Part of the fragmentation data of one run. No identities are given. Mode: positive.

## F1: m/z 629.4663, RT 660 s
283.2615: 100 / 345.2017: 74 / 629.4664: 40 / 233.0769: 27 / 373.2384: 20 / 346.2054: 20 / 347.2139: 16 / 317.1711: 15 / 319.1875: 12 / 627.4664: 12
343.1927: 9 / 348.2238: 8 / 307.2745: 8 / 397.3747: 7 / 231.2099: 7 / 147.1133: 7 / 243.2094: 6 / 325.1944: 5 / 235.0952: 5 / 347.2519: 5
483.4023: 5 / 182.1427: 5 / 191.1833: 5 / 355.2074: 5 / 626.5183: 5 / 283.3282: 4 / 260.1677: 4 / 248.0973: 4

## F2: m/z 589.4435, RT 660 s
305.1710: 100 / 589.4412: 36 / 306.1732: 17 / 587.4365: 10 / 111.0402: 9 / 385.3068: 6 / 303.1877: 6 / 217.1173: 5 / 587.5453: 5 / 302.1815: 5
307.1799: 5 / 333.1646: 5 / 284.2632: 5 / 283.2619: 4 / 149.0915: 4

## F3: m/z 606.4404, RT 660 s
319.1868: 100 / 603.4595: 80 / 175.1315: 62 / 447.2946: 60 / 389.2481: 59 / 505.3347: 57 / 604.4616: 56 / 563.3686: 48 / 233.1765: 43 / 186.1230: 37
117.0891: 36 / 331.2069: 24 / 291.2157: 23 / 371.2356: 21 / 215.1453: 20 / 157.1192: 20 / 115.0755: 19 / 496.3294: 18 / 234.1796: 18 / 320.1885: 17
467.2982: 16 / 506.3354: 16 / 467.8098: 15 / 438.2832: 15 / 503.3167: 15 / 390.2475: 13 / 561.3630: 13 / 255.1577: 13

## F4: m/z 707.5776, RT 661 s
707.5798: 100 / 365.1349: 29 / 311.2927: 10 / 310.2825: 7 / 366.1384: 6 / 227.1977: 6 / 705.5181: 4 / 309.2804: 4 / 397.2762: 4 / 427.2173: 3
312.2948: 2 / 704.5157: 2 / 705.4633: 2 / 428.2080: 2 / 385.2399: 2 / 283.2628: 2 / 163.1189: 2 / 679.4604: 2 / 351.2220: 2 / 420.2352: 2
216.1494: 2 / 162.0668: 2 / 187.1110: 2 / 646.4154: 2 / 395.2500: 2 / 669.5137: 2 / 255.2334: 2 / 156.1084: 1

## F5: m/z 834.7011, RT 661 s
309.2772: 100 / 764.5615: 20 / 310.2816: 18 / 834.7064: 16 / 765.5656: 13

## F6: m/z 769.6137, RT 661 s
769.6124: 100 / 767.6001: 56 / 765.5660: 19 / 283.2626: 18 / 766.5715: 14 / 285.2693: 10 / 284.2662: 10 / 766.6580: 8 / 483.2968: 5 / 657.3589: 4
267.1528: 4 / 233.0739: 3 / 219.1010: 3 / 137.1056: 3 / 545.3638: 3 / 445.4005: 3 / 213.1095: 3 / 439.2792: 3 / 276.1570: 3 / 255.2307: 3
630.4524: 2 / 605.5207: 2 / 327.2374: 2 / 165.0892: 2 / 275.1363: 2 / 273.1826: 2 / 358.2522: 2 / 456.3570: 2

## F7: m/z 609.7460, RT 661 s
609.7420: 100 / 447.2883: 42 / 505.3302: 37 / 389.2460: 33 / 117.0908: 30 / 175.1315: 27 / 607.4672: 26 / 438.2929: 26 / 409.2610: 18 / 331.2069: 17
351.7177: 15 / 563.3771: 15 / 496.8234: 14 / 233.1720: 14 / 313.1949: 13 / 211.0919: 12 / 467.3136: 12 / 215.1447: 11 / 429.2897: 11 / 409.7637: 11
115.0738: 11 / 423.3651: 10 / 351.2205: 10 / 380.2480: 9 / 506.3344: 9 / 603.4174: 8 / 157.1202: 8 / 133.1056: 8

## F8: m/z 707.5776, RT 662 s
707.5774: 100 / 365.1328: 26 / 366.1367: 8 / 311.2932: 8 / 310.2784: 7 / 309.2800: 5 / 705.5477: 4 / 312.2957: 3 / 367.1352: 2 / 137.1354: 2
447.3136: 2 / 705.5079: 2 / 705.6425: 2 / 421.2451: 2 / 427.2033: 2 / 227.2031: 2 / 641.4637: 2 / 704.5007: 2 / 425.2589: 1 / 703.5012: 1
425.3004: 1 / 217.1249: 1 / 250.1627: 1 / 309.2325: 1 / 361.2375: 1 / 269.1483: 1 / 216.9115: 1 / 262.2384: 1

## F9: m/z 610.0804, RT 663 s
610.0762: 100 / 389.2523: 59 / 563.3740: 50 / 447.2939: 41 / 505.3298: 40 / 175.1347: 28 / 331.2069: 28 / 607.4908: 27 / 409.2684: 24 / 467.8118: 23
380.2428: 22 / 371.2401: 22 / 411.3634: 21 / 608.4733: 18 / 467.3190: 17 / 487.3199: 17 / 313.2043: 17 / 117.0906: 16 / 516.3378: 15 / 564.3763: 15
445.2762: 14 / 211.0957: 14 / 545.4084: 14 / 309.2775: 13 / 186.1195: 13 / 438.7863: 12 / 506.3417: 12 / 438.2862: 12

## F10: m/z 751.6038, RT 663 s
751.6047: 100 / 227.1995: 18 / 310.2797: 9 / 309.2776: 8 / 311.2903: 8 / 228.2024: 3 / 469.2820: 2 / 312.2952: 2 / 749.6298: 2 / 749.5786: 2
135.0835: 2 / 223.0932: 2 / 749.5170: 1 / 748.6086: 1 / 343.2265: 1 / 549.4372: 1 / 467.2723: 1 / 353.2336: 1 / 430.3158: 1 / 195.1306: 1
361.1951: 1 / 411.3541: 1 / 309.1564: 1 / 235.1931: 1 / 680.5073: 1 / 735.5427: 1 / 155.1236: 1 / 435.2612: 1

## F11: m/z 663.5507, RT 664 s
663.5491: 100 / 661.5277: 14 / 661.4930: 12 / 311.2906: 8 / 383.2151: 7 / 554.3666: 6 / 215.1813: 6 / 377.2233: 6 / 660.4556: 5 / 403.2522: 4
375.2092: 4 / 319.1879: 4 / 379.2550: 4 / 391.2408: 4 / 233.0884: 4 / 365.1454: 4 / 151.1032: 4 / 629.4423: 4 / 660.5584: 4 / 145.0980: 4
325.2060: 4 / 111.1185: 3 / 252.1727: 3 / 227.1969: 3 / 447.3647: 3 / 83.0876: 3 / 380.2671: 3 / 609.4227: 3

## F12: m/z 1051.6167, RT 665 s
1051.6179: 100 / 1049.5953: 21 / 510.0917: 7 / 956.5889: 6 / 1049.7900: 5 / 584.1530: 5 / 612.4358: 5 / 529.1125: 5 / 115.0765: 5 / 566.1567: 5
272.1794: 4 / 331.9485: 4 / 251.1903: 4 / 125.0588: 4 / 456.0417: 4 / 585.1681: 3 / 233.1808: 3 / 593.3594: 3 / 279.1576: 3 / 956.4935: 3
597.4686: 3 / 527.3853: 3 / 398.3124: 3 / 1049.6793: 3 / 121.0727: 3 / 695.2678: 3 / 770.3679: 3 / 640.2402: 3

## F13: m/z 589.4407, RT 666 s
305.1728: 100 / 587.4317: 34 / 589.4376: 32 / 306.1783: 22 / 303.1556: 17 / 319.1845: 17 / 261.1452: 13 / 303.1868: 12 / 333.2056: 10 / 586.4493: 9
275.1566: 9 / 587.5513: 8 / 302.1806: 8 / 251.1228: 7 / 307.1808: 7 / 334.2108: 7 / 301.1682: 6 / 276.1624: 5 / 234.2130: 5 / 503.4012: 5
525.8518: 5 / 545.4219: 5 / 138.0878: 4 / 165.0877: 4 / 287.2551: 4 / 145.0957: 4 / 278.1445: 4

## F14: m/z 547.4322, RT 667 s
235.1303: 100 / 547.4301: 32 / 545.4136: 20 / 236.1323: 15 / 233.1116: 10 / 249.1411: 9 / 291.1864: 9 / 545.4519: 9 / 109.1011: 6 / 260.1362: 6
234.1165: 5 / 365.1077: 4 / 405.2607: 4 / 227.2064: 4 / 289.1793: 4 / 263.1530: 4

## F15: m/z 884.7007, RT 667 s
227.2002: 100 / 884.6984: 71 / 117.0892: 24 / 881.6782: 24 / 880.6042: 23 / 591.3641: 18 / 309.2823: 17 / 882.6744: 16 / 365.1354: 15 / 359.2812: 14
175.1451: 13 / 157.1210: 12 / 203.1284: 12 / 183.2125: 11 / 195.1474: 11 / 310.2817: 11 / 543.4064: 11 / 217.1882: 10 / 706.6208: 10 / 221.1279: 10
880.6553: 10 / 113.0943: 10 / 292.2095: 10 / 738.5116: 10 / 271.2337: 10 / 281.1931: 9 / 417.2547: 9 / 882.5609: 9

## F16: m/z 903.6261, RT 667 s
903.6252: 100 / 900.6498: 55 / 901.1423: 39 / 900.1427: 38 / 901.6429: 33 / 175.1323: 29 / 389.2485: 29 / 563.3773: 24 / 273.1860: 24 / 679.4578: 23
795.5465: 21 / 737.5048: 20 / 505.3394: 20 / 291.2128: 19 / 621.4166: 19 / 117.0908: 17 / 233.1737: 16 / 206.1396: 15 / 447.2965: 15 / 215.1428: 15
186.1216: 14 / 244.1648: 14 / 99.0789: 14 / 235.1615: 13 / 302.2048: 12 / 738.5031: 11 / 157.1237: 11 / 564.3813: 11

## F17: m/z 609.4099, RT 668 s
609.4150: 100 / 563.3777: 31 / 447.2906: 31 / 233.1702: 28 / 389.2510: 23 / 607.4948: 23 / 607.4739: 21 / 331.2159: 20 / 195.1004: 18 / 505.3298: 16
525.8479: 16 / 117.0869: 15 / 313.1948: 14 / 175.1327: 14 / 295.1982: 12 / 337.1035: 12 / 301.1792: 11 / 327.1914: 11 / 409.2610: 11 / 183.1026: 10
211.0963: 10 / 335.2272: 9 / 111.0829: 9 / 261.1842: 9 / 135.1131: 9 / 177.1216: 8 / 212.0946: 8 / 380.2478: 8

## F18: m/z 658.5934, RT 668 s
309.2775: 100 / 345.2396: 38 / 310.2820: 18 / 403.2449: 17 / 346.2434: 17 / 311.2943: 9 / 655.4809: 9 / 312.2940: 7 / 656.4500: 7 / 191.0676: 5
195.1237: 4 / 319.1840: 4 / 399.2121: 4 / 656.5335: 4

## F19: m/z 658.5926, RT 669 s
309.2762: 100 / 345.2401: 32 / 310.2795: 18 / 311.2934: 14 / 401.2278: 12 / 403.2416: 11 / 404.2486: 8 / 319.2029: 6 / 655.4924: 5 / 264.2635: 5
399.2103: 5 / 656.5081: 5 / 133.0884: 5 / 375.2073: 5 / 591.4591: 5 / 345.1903: 4 / 307.2660: 4 / 346.2269: 4 / 589.7182: 4 / 361.1940: 4

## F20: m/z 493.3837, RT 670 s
381.2591: 100 / 493.3807: 69 / 269.1392: 21 / 367.1399: 8 / 184.8866: 7 / 217.0919: 7 / 147.0808: 7 / 382.2546: 6 / 251.1214: 5 / 490.3184: 4

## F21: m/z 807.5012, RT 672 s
493.3860: 100 / 494.3899: 37 / 337.1038: 31 / 283.2627: 17 / 338.1084: 11 / 381.2574: 7 / 284.2686: 7 / 307.2611: 6 / 495.3914: 6 / 323.2578: 5

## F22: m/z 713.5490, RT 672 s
713.5531: 100 / 323.2565: 27 / 710.5969: 23 / 227.2018: 17 / 711.5699: 13 / 709.5796: 10 / 145.1042: 9 / 645.4421: 9 / 711.5235: 7 / 228.2021: 7
431.2826: 7 / 229.2080: 7 / 345.1956: 7 / 411.3699: 6 / 347.1814: 5 / 429.2963: 5 / 679.5079: 5 / 189.0896: 5 / 150.1351: 5 / 272.2407: 5
213.1407: 5 / 220.1422: 4 / 286.2246: 4 / 711.4725: 4 / 430.3138: 4 / 365.1490: 4 / 429.3275: 4 / 612.4577: 4

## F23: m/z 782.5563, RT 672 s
780.6008: 100 / 233.1720: 99 / 175.1330: 84 / 291.2187: 57 / 227.1983: 55 / 737.4861: 53 / 157.1188: 53 / 117.0892: 51 / 779.5905: 48 / 461.2921: 46
563.3765: 46 / 255.2329: 44 / 679.4514: 43 / 447.2917: 41 / 467.8152: 40 / 176.1422: 39 / 389.2570: 38 / 177.1089: 35 / 467.3152: 34 / 616.4576: 33
439.2876: 32 / 307.2635: 31 / 186.1251: 30 / 99.0826: 30 / 505.3395: 30 / 340.2358: 29 / 97.0699: 28 / 645.4346: 28

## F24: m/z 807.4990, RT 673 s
493.3846: 100 / 337.1047: 34 / 494.3866: 28 / 283.2604: 12 / 495.3902: 9 / 338.1092: 5

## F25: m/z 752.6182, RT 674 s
227.1988: 100 / 752.6094: 52 / 228.2028: 15 / 749.5731: 8

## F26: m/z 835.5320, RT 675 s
493.3863: 100 / 365.1320: 91 / 494.3874: 45 / 309.2744: 18 / 366.1375: 17 / 381.2613: 6 / 495.3953: 6 / 227.2042: 5 / 833.6627: 5 / 310.2885: 5
133.0837: 4 / 832.6378: 4

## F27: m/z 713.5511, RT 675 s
713.5555: 100 / 709.5869: 20 / 429.2609: 13 / 711.5448: 12 / 710.5899: 11 / 323.2570: 11 / 711.5979: 11 / 228.2040: 9 / 229.2040: 7 / 151.1086: 7
645.4428: 6 / 646.5327: 6 / 692.8181: 6 / 403.2386: 5 / 165.1200: 5 / 100.1098: 5 / 429.2986: 5 / 95.0951: 5 / 223.0925: 5 / 452.4048: 4
293.2126: 4 / 262.2482: 4 / 710.5223: 4 / 337.1357: 4 / 439.2759: 4 / 457.3057: 4 / 183.0280: 4 / 310.2768: 4

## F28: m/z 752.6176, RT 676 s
227.1992: 100 / 752.6108: 55 / 228.2006: 11 / 749.5800: 7

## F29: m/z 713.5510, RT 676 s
713.5508: 100 / 323.2562: 12 / 710.5842: 12 / 709.5835: 11 / 711.5513: 10 / 228.2057: 9 / 227.1968: 7 / 377.2304: 5 / 401.2482: 5 / 307.2657: 5
367.1512: 4 / 710.5386: 4 / 283.2609: 4 / 158.0826: 4 / 243.1888: 4 / 117.0943: 4 / 646.5432: 4 / 429.2687: 4 / 295.1153: 3 / 183.1101: 3
267.1923: 3 / 309.2642: 3 / 401.2211: 3 / 361.2024: 3 / 217.1575: 3 / 187.1465: 3 / 501.4631: 3 / 227.1578: 3

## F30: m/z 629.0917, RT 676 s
283.2610: 100 / 307.2628: 33 / 629.0928: 22 / 447.2908: 19 / 389.2512: 12 / 117.0900: 11 / 323.2583: 11 / 621.4185: 10 / 626.4938: 10 / 563.3727: 9
505.3313: 9 / 627.4514: 8 / 487.3216: 7 / 409.2654: 7 / 503.3164: 7 / 380.2441: 7 / 506.3369: 7 / 438.2791: 6 / 625.4937: 6 / 448.2999: 6
284.2661: 5 / 233.1737: 5 / 313.1912: 5 / 331.2074: 5 / 309.2762: 5 / 137.1064: 5 / 115.0755: 5 / 351.2258: 4

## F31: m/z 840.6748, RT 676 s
227.2006: 100 / 840.6662: 25 / 838.6269: 21 / 837.6460: 13 / 664.6213: 13 / 837.6065: 12 / 366.1344: 11 / 494.3947: 10 / 682.6177: 9 / 255.2287: 8
271.2425: 8 / 501.4075: 8 / 228.2056: 7 / 365.1370: 7 / 382.2560: 7 / 321.1475: 7 / 367.1513: 7 / 149.0995: 7 / 291.2300: 7 / 243.9478: 6
783.8723: 6 / 124.0899: 6 / 407.2904: 6 / 177.1288: 6 / 275.2034: 6 / 822.5773: 6 / 366.0830: 6 / 704.5748: 6

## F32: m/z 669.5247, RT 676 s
669.5242: 100 / 387.2512: 21 / 323.2596: 16 / 385.2299: 15 / 666.5646: 14 / 667.5403: 10 / 227.1980: 10 / 383.2170: 9 / 387.2206: 8 / 401.2319: 8
389.2265: 7 / 325.1973: 7 / 366.1448: 7 / 365.1341: 7 / 667.5005: 6 / 191.1066: 5 / 388.2433: 5 / 384.2201: 5 / 181.1500: 4 / 343.2301: 4
465.3500: 4 / 667.4706: 4 / 361.2339: 4 / 386.2371: 4 / 239.1588: 4 / 599.4619: 4 / 209.1163: 4 / 229.2037: 4

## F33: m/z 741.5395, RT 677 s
741.5472: 100 / 739.5817: 45 / 739.6187: 31 / 739.5361: 26 / 724.5607: 21 / 157.1198: 20 / 233.1695: 18 / 737.4951: 18 / 117.0909: 17 / 309.2791: 17
467.3221: 16 / 544.5055: 16 / 612.4051: 16 / 438.7933: 16 / 738.6049: 13 / 305.8691: 12 / 193.1407: 12 / 291.2150: 12 / 273.1867: 11 / 498.3705: 11
292.2152: 11 / 322.7341: 11 / 687.5305: 11 / 456.3140: 10 / 736.7390: 10 / 183.0993: 10 / 621.4142: 10 / 263.2493: 10

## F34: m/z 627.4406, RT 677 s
625.5040: 100 / 447.2900: 98 / 505.3346: 97 / 117.0909: 78 / 175.1331: 74 / 389.2522: 71 / 621.4247: 61 / 563.3687: 60 / 307.2620: 56 / 115.0745: 43
622.4241: 41 / 438.2869: 36 / 233.1728: 36 / 283.2602: 34 / 157.1208: 33 / 186.1243: 33 / 291.2146: 32 / 564.3760: 27 / 506.3435: 26 / 331.2054: 25
323.2628: 25 / 313.1981: 22 / 438.7852: 22 / 448.2970: 20 / 206.1439: 19 / 503.3158: 19 / 561.3471: 18 / 429.2879: 18

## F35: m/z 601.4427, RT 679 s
319.1844: 100 / 315.1531: 81 / 317.1701: 64 / 599.4225: 47 / 365.1408: 44 / 343.2241: 39 / 601.4464: 35 / 599.4633: 21 / 320.1857: 17 / 345.2444: 17
344.2218: 15 / 318.1845: 14 / 446.3717: 13 / 366.1357: 13 / 253.2502: 12 / 117.0948: 11 / 283.2614: 11 / 435.2860: 10 / 289.1786: 10 / 147.1006: 10
183.1127: 9 / 135.0424: 9 / 119.0860: 9 / 319.2354: 9 / 148.1229: 8 / 309.2718: 8 / 245.1432: 8 / 281.2480: 8

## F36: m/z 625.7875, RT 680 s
175.1315: 100 / 447.2932: 95 / 233.1722: 92 / 505.3340: 90 / 621.4146: 89 / 389.2486: 82 / 563.3754: 69 / 117.0917: 67 / 157.1214: 58 / 291.2148: 45
438.2848: 42 / 622.4178: 40 / 448.2981: 35 / 467.8047: 25 / 409.2657: 24 / 380.2487: 22 / 115.0741: 22 / 331.2061: 21 / 215.1464: 21 / 99.0797: 20
137.1061: 20 / 564.3792: 20 / 506.3368: 20 / 429.2786: 20 / 273.1892: 19 / 411.3587: 19 / 503.3141: 19 / 244.1649: 18

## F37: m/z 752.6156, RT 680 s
227.1987: 100 / 752.6072: 94 / 228.2014: 13 / 749.5726: 6 / 337.1029: 5 / 411.3577: 5 / 311.2868: 4 / 750.5698: 4 / 748.5771: 4

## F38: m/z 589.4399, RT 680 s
283.2613: 100 / 589.4440: 94 / 587.4323: 54 / 284.2641: 16 / 587.5546: 10 / 305.1691: 8 / 82.0728: 8 / 329.2021: 8 / 291.1895: 7 / 301.1746: 6
89.0596: 6 / 227.1404: 6 / 275.1616: 6 / 585.4438: 6 / 587.4948: 5 / 333.2039: 5 / 159.1118: 5 / 107.0824: 5 / 135.0808: 5 / 237.0490: 5
167.1136: 5 / 281.2385: 5 / 304.1945: 5 / 261.1270: 4 / 303.1908: 4 / 157.0999: 4 / 525.3047: 4 / 279.1508: 4

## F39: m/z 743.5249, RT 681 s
309.2770: 100 / 743.5356: 21 / 741.5712: 16 / 233.1767: 13 / 310.2800: 10 / 244.1630: 8 / 739.5933: 8 / 397.3811: 8 / 740.5863: 7 / 157.1212: 7
447.2879: 6 / 739.5618: 6 / 115.0742: 6 / 117.0931: 5 / 563.3739: 5 / 505.3354: 5 / 291.2205: 5 / 680.4532: 4

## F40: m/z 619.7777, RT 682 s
227.1996: 100 / 617.4718: 17 / 228.2012: 13 / 117.0921: 13 / 447.2914: 12 / 175.1285: 11 / 389.2503: 10 / 307.1905: 9 / 339.1857: 9 / 311.2932: 8
563.3638: 8 / 233.1767: 7 / 467.3115: 7 / 365.1285: 6 / 425.3139: 6 / 186.1259: 6 / 395.3642: 6 / 407.2908: 6 / 165.0876: 5 / 313.1967: 5
466.3027: 5 / 371.2433: 5 / 363.2636: 5 / 603.5148: 5 / 574.4034: 5 / 261.1723: 5 / 564.3879: 5 / 147.1207: 4

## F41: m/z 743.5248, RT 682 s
309.2776: 100 / 741.5784: 19 / 741.5333: 14 / 175.1289: 13 / 310.2788: 11 / 740.5995: 10 / 676.5805: 9 / 233.1721: 8 / 273.1832: 7 / 157.1208: 6
739.5718: 6 / 564.3839: 6 / 243.1543: 6 / 117.0903: 5 / 621.4274: 5 / 622.4197: 5 / 737.4890: 5 / 177.1073: 5 / 505.3291: 4 / 244.1612: 4
547.4208: 4 / 291.2267: 4 / 331.2040: 4 / 390.2511: 4

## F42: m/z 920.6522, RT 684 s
917.6155: 100 / 157.1217: 94 / 233.1729: 66 / 117.0897: 64 / 917.1130: 62 / 563.3765: 61 / 920.6592: 60 / 465.3389: 58 / 737.4866: 55 / 115.0755: 51
916.6158: 51 / 408.2979: 51 / 349.2563: 49 / 407.2950: 49 / 918.6722: 49 / 918.7254: 48 / 291.2159: 47 / 197.1221: 43 / 205.1223: 43 / 911.6448: 41
605.4017: 39 / 176.1332: 38 / 133.0990: 36 / 621.4330: 35 / 680.4692: 35 / 328.7377: 34 / 762.6724: 34 / 215.1621: 33

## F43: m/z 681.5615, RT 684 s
681.5628: 100 / 365.1337: 33 / 337.1021: 16 / 679.5455: 10 / 366.1386: 7 / 401.2273: 4 / 284.2664: 4 / 283.2610: 4 / 338.1031: 3 / 361.2369: 2
678.5311: 2 / 385.2345: 1

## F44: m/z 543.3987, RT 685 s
259.1293: 100 / 543.3986: 64 / 235.1312: 31 / 260.1353: 26 / 471.3920: 8 / 109.0700: 8 / 184.0949: 8 / 155.1393: 7 / 157.1019: 7 / 233.1069: 7
337.1022: 7 / 459.2085: 7 / 261.1152: 6 / 486.3683: 5 / 215.0633: 5 / 436.2952: 5

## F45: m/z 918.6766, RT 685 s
233.1731: 100 / 915.7043: 94 / 916.6188: 89 / 175.1337: 83 / 915.6613: 71 / 915.1425: 56 / 117.0893: 55 / 291.2133: 52 / 916.7069: 50 / 505.3358: 46
215.1575: 43 / 331.2267: 42 / 917.1328: 38 / 503.3199: 35 / 914.6682: 35 / 157.1211: 32 / 367.2534: 30 / 575.4772: 29 / 115.0702: 28 / 572.4545: 28
328.7546: 28 / 217.1849: 27 / 185.1162: 26 / 675.5216: 26 / 916.7759: 26 / 899.9494: 25 / 447.2899: 24 / 616.4547: 23

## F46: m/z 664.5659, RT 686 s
227.1987: 100 / 228.2038: 12

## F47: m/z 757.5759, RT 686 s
757.5720: 100 / 755.5824: 31 / 227.1993: 30 / 228.2067: 26 / 754.6232: 26 / 753.6128: 24 / 184.0706: 23 / 411.3506: 16 / 755.6339: 14 / 109.0981: 13
401.2218: 12 / 174.1385: 12 / 397.3759: 10 / 753.5614: 10 / 576.5392: 10 / 754.5125: 9 / 365.1288: 9 / 412.3588: 9 / 471.3033: 9 / 503.3075: 9
141.0925: 9 / 370.8675: 8 / 754.2842: 8 / 125.0552: 8 / 265.2109: 8 / 307.1669: 8 / 249.2247: 8 / 412.3346: 8

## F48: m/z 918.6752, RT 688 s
175.1322: 100 / 117.0894: 60 / 233.1703: 60 / 291.2147: 45 / 915.6700: 41 / 916.6157: 38 / 916.6922: 37 / 115.0724: 34 / 915.7222: 28 / 563.3688: 28
914.6611: 28 / 365.1383: 24 / 143.1046: 23 / 917.1281: 23 / 447.2909: 20 / 226.9443: 19 / 366.1357: 18 / 674.5111: 18 / 617.4724: 17 / 556.4214: 17
505.3338: 17 / 109.1004: 16 / 360.7626: 16 / 577.4709: 15 / 524.3961: 15 / 571.4514: 15 / 336.7493: 15 / 490.3915: 14

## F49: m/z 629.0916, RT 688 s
283.2610: 100 / 629.0916: 76 / 626.4982: 38 / 389.2472: 32 / 621.4175: 32 / 625.4985: 28 / 447.2952: 28 / 505.3335: 25 / 563.3741: 21 / 117.0913: 18
448.2923: 17 / 438.2863: 17 / 175.1332: 16 / 233.1732: 16 / 307.2621: 16 / 409.2663: 14 / 317.1707: 14 / 627.4822: 13 / 215.1451: 13 / 622.4180: 13
186.1234: 13 / 506.3366: 12 / 496.3254: 11 / 467.3060: 10 / 564.3704: 10 / 313.1960: 10 / 525.3477: 9 / 503.3130: 9

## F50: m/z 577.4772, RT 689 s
227.1987: 100 / 577.4763: 71 / 575.4650: 35 / 319.2233: 27 / 183.0988: 16 / 228.2014: 14 / 321.2373: 13 / 337.1178: 7 / 265.1414: 7 / 107.0713: 7
575.4166: 6 / 169.0893: 6 / 93.0708: 6 / 338.1059: 6 / 243.1878: 6 / 505.2942: 6 / 101.0737: 5 / 507.3922: 5 / 227.1249: 5 / 269.2771: 5
236.2350: 5 / 201.1583: 5 / 267.1565: 5 / 278.1410: 5 / 311.1985: 5 / 129.0539: 5 / 368.1449: 5 / 229.2123: 5

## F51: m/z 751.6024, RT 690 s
751.6038: 100 / 227.2007: 11 / 310.2820: 11 / 309.2785: 7 / 311.2895: 4 / 749.5681: 4 / 748.5694: 2 / 747.5704: 2 / 467.2728: 2 / 228.2027: 2
269.2460: 2 / 135.1148: 2 / 177.1592: 1 / 327.2142: 1 / 283.2600: 1 / 348.2346: 1 / 343.2246: 1 / 687.4930: 1 / 177.1135: 1 / 209.1222: 1
618.5500: 1 / 157.0940: 1 / 627.4830: 1 / 684.4840: 1 / 263.2393: 1 / 355.2400: 1 / 411.3663: 1 / 367.2281: 1

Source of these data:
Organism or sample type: Homo sapiens
Acquired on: maXis
Study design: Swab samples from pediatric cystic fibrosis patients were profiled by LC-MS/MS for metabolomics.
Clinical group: pediatric cystic fibrosis
Method: maXis LC-MS/MS
Title: Pediatric CF samples
Repository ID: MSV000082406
